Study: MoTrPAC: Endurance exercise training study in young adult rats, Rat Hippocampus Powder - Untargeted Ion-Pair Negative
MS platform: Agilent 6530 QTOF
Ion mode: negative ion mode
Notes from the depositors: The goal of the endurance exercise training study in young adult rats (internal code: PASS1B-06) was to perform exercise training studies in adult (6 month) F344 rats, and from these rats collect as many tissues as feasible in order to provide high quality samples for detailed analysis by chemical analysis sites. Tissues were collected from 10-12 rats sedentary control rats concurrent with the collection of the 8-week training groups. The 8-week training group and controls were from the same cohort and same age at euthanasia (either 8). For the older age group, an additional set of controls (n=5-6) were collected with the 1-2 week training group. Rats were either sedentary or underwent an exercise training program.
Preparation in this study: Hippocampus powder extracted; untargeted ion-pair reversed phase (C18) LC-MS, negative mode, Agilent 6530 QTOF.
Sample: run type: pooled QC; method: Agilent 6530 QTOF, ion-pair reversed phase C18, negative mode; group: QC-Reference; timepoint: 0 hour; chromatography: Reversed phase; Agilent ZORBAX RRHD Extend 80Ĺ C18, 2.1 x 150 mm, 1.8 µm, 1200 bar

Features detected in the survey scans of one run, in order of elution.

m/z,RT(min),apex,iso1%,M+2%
763.325,15.50,1.1e3,-,-
663.233,15.50,1.0e3,-,-
591.462,15.52,3.9e3,34,-
681.324,15.52,3.9e3,36,-
241.217,15.52,3.7e3,-,-
1024.211,15.52,2.4e3,-,-
554.007,15.52,2.2e3,-,-
483.299,15.52,1.7e3,-,-
444.308,15.52,1.3e3,-,-
467.374,15.53,2.8e3,39,-
691.215,15.53,2.6e3,-,-
661.442,15.53,2.5e3,-,-
513.991,15.53,1.9e3,-,-
573.452,15.53,1.8e3,37,-
494.330,15.53,1.3e3,-,-
743.445,15.53,1.2e3,-,-
527.326,15.53,1.2e3,-,-
509.329,15.53,1.1e3,-,-
606.238,15.55,2.9e3,-,-
518.286,15.55,2.6e3,25,-
776.196,15.55,2.1e3,-,-
861.170,15.55,1.8e3,-,-
946.149,15.55,1.7e3,-,-
555.287,15.55,1.7e3,-,-
567.442,15.55,1.6e3,-,-
1031.127,15.55,1.6e3,-,-
526.459,15.55,1.5e3,-,-
909.557,15.55,1.5e3,-,-
787.612,15.55,1.3e3,-,-
782.569,15.57,4.0e3,65,-
494.299,15.57,3.6e3,-,-
558.165,15.57,3.6e3,34,-
883.544,15.57,3.5e3,48,-
634.219,15.57,3.4e3,-,-
799.411,15.57,3.4e3,-,-
637.194,15.57,2.8e3,-,-
716.230,15.57,2.8e3,-,-
643.236,15.57,1.9e3,-,-
880.567,15.57,1.6e3,59,-
762.504,15.57,1.6e3,-,-
545.285,15.57,1.5e3,-,-
728.211,15.57,1.4e3,-,-
1037.676,15.57,1.4e3,-,-
968.522,15.57,1.4e3,-,-
598.969,15.57,1.3e3,-,-
341.315,15.57,1.2e3,-,-
225.994,15.57,1.2e3,-,-
100.934,15.57,1.0e3,-,-
631.252,15.58,4.2e3,31,-
796.436,15.58,3.6e3,-,-
609.275,15.58,3.4e3,-,-
812.581,15.58,2.6e3,61,-
640.168,15.58,2.4e3,-,-
793.461,15.58,2.3e3,46,-
508.327,15.58,2.1e3,-,-
471.259,15.58,2.0e3,-,-
305.024,15.58,2.0e3,-,-
377.191,15.58,2.0e3,-,-
546.282,15.58,1.9e3,-,-
464.289,15.58,1.8e3,-,-
796.258,15.58,1.7e3,-,-
801.213,15.58,1.3e3,71,-
623.416,15.58,1.2e3,-,-
565.445,15.58,1.1e3,-,-
544.281,15.60,2.5e3,-,-
609.351,15.60,2.3e3,-,-
606.379,15.60,2.1e3,-,-
520.312,15.60,1.9e3,-,-
457.316,15.60,1.5e3,-,-
626.305,15.60,1.3e3,-,-
358.296,15.60,1.1e3,-,-
711.283,15.60,1.1e3,-,-
623.330,15.60,1.1e3,-,-
769.460,15.62,2.5e3,55,-
611.223,15.62,1.7e3,-,-
758.571,15.63,4.0e3,61,-
989.680,15.63,3.5e3,74,-
578.514,15.63,3.2e3,55,-
826.592,15.63,1.8e3,-,-
859.542,15.63,1.4e3,-,-
675.413,15.63,1.4e3,-,-
650.369,15.63,1.3e3,-,-
882.602,15.63,1.2e3,-,-
484.277,15.63,1.2e3,-,-
466.299,15.63,1.1e3,-,-
566.511,15.63,1.1e3,-,-
656.316,15.63,1.1e3,-,-
1050.660,15.65,4.1e3,49,-
870.583,15.65,3.7e3,-,-
379.158,15.65,2.6e3,-,-
547.280,15.65,2.0e3,-,-
701.147,15.65,2.0e3,-,-
595.320,15.65,1.8e3,-,-
619.540,15.65,1.7e3,-,-
1135.638,15.65,1.5e3,-,-
613.392,15.65,1.4e3,-,-
1076.786,15.65,1.3e3,-,-
570.365,15.65,1.2e3,-,-
873.558,15.65,1.1e3,74,-
62.987,15.65,1.1e3,-,-
1090.800,15.65,1.0e3,109,-
968.659,15.67,4.9e3,67,18
750.640,15.67,3.1e3,64,-
642.393,15.67,2.6e3,-,-
544.281,15.67,2.6e3,-,-
856.567,15.67,2.4e3,64,-
764.522,15.67,2.3e3,-,-
347.220,15.67,2.1e3,-,-
912.440,15.67,1.9e3,40,-
1129.686,15.67,1.9e3,69,-
422.175,15.67,1.6e3,36,-
948.869,15.67,1.5e3,65,-
1132.661,15.67,1.5e3,72,-
846.524,15.67,1.5e3,-,-
909.468,15.67,1.3e3,-,-
315.210,15.67,1.2e3,-,-
712.543,15.67,1.2e3,-,-
895.632,15.67,1.2e3,-,-
465.141,15.67,1.1e3,-,-
833.413,15.68,4.1e3,51,-
543.439,15.68,3.6e3,-,-
915.416,15.68,2.1e3,50,-
689.248,15.68,2.0e3,-,-
643.397,15.68,1.8e3,-,-
918.391,15.68,1.8e3,49,-
621.348,15.68,1.7e3,-,-
687.504,15.68,1.7e3,-,-
786.735,15.68,1.6e3,-,-
530.421,15.68,1.5e3,-,-
836.387,15.68,1.3e3,-,-
323.220,15.68,1.3e3,-,-
681.532,15.68,1.2e3,-,-
653.339,15.68,1.1e3,-,-
625.442,15.68,1.1e3,-,-
613.194,15.70,4.8e3,24,-
607.245,15.70,4.7e3,38,-
534.166,15.70,3.7e3,27,-
616.169,15.70,3.1e3,34,-
998.167,15.70,2.6e3,-,-
695.198,15.70,2.4e3,-,-
678.390,15.70,1.8e3,-,-
569.486,15.70,1.8e3,-,-
704.118,15.70,1.7e3,-,-
711.544,15.70,1.4e3,-,-
786.122,15.70,1.3e3,-,-
1025.841,15.70,1.2e3,-,-
692.223,15.72,2.9e3,-,-
604.530,15.72,2.6e3,58,-
795.474,15.72,2.2e3,-,-
947.865,15.72,2.1e3,-,-
1015.695,15.72,2.1e3,67,-
447.347,15.72,2.1e3,-,-
533.395,15.72,2.0e3,-,-
698.171,15.72,2.0e3,-,-
619.142,15.72,1.7e3,-,-
446.330,15.72,1.1e3,-,-
760.587,15.73,3.4e3,70,30
511.161,15.73,1.7e3,-,-
438.300,15.73,1.1e3,-,-
493.254,15.75,3.6e3,35,-
805.440,15.75,3.1e3,40,-
499.204,15.75,3.0e3,-,-
981.019,15.75,2.9e3,-,-
387.286,15.75,2.3e3,-,-
798.450,15.75,2.1e3,-,-
316.921,15.75,2.0e3,-,-
384.311,15.75,2.0e3,-,-
305.023,15.75,1.6e3,-,-
884.605,15.75,1.3e3,88,-
766.463,15.75,1.3e3,-,-
968.229,15.75,1.2e3,-,-
450.299,15.75,1.1e3,-,-
409.263,15.75,1.1e3,-,-
852.612,15.77,4.5e3,52,-
547.473,15.77,2.1e3,-,-
578.232,15.77,1.8e3,-,-
887.576,15.77,1.8e3,-,-
798.275,15.77,1.7e3,-,-
581.207,15.77,1.7e3,-,-
575.257,15.77,1.6e3,-,-
824.595,15.77,1.4e3,56,-
628.321,15.77,1.3e3,-,-
510.343,15.77,1.1e3,-,-
642.299,15.77,1.1e3,-,-
496.307,15.77,1.1e3,-,-
1180.194,15.78,3.8e3,-,-
474.978,15.78,2.6e3,-,-
484.279,15.78,1.5e3,-,-
651.458,15.78,1.4e3,-,-
513.994,15.78,1.4e3,-,-
883.253,15.78,1.4e3,-,-
622.368,15.78,1.3e3,-,-
625.348,15.78,1.2e3,-,-
584.184,15.78,1.2e3,-,-
587.359,15.80,4.1e3,-,-
434.214,15.80,3.3e3,-,-
431.239,15.80,3.2e3,28,-
619.471,15.80,2.2e3,-,-
752.333,15.80,2.0e3,-,-
437.188,15.80,1.9e3,-,-
